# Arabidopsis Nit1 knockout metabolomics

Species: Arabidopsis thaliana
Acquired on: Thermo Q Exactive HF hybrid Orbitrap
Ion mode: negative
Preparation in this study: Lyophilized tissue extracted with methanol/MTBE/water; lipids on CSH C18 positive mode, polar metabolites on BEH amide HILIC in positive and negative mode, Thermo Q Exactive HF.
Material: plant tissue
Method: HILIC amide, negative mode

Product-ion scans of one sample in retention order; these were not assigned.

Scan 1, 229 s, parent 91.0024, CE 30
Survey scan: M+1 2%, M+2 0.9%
51.561;81 65.461;100

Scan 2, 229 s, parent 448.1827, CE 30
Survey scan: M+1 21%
61.987;100

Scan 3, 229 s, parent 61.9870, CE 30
61.987;100

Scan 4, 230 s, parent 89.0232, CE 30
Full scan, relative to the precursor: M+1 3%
56.126;1 59.013;5 71.012;6 86.369;1 89.023;100

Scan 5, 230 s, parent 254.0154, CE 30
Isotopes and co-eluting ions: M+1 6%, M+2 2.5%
61.987;100

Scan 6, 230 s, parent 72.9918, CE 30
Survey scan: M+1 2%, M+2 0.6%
64.762;1 65.395;1 72.992;100

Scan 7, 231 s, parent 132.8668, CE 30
71.013;3 115.002;5 132.867;100

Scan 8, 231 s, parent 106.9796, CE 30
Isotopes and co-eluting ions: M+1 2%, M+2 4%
79.956;35 80.964;8 106.980;100

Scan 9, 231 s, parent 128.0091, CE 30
79.956;12 82.029;26 84.044;11 128.010;100

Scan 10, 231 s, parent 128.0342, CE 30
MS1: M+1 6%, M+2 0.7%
82.028;3 128.034;100

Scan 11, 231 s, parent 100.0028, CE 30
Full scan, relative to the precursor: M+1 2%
72.992;100

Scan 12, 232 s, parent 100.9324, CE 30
59.012;2 73.028;3 73.995;2 100.932;100
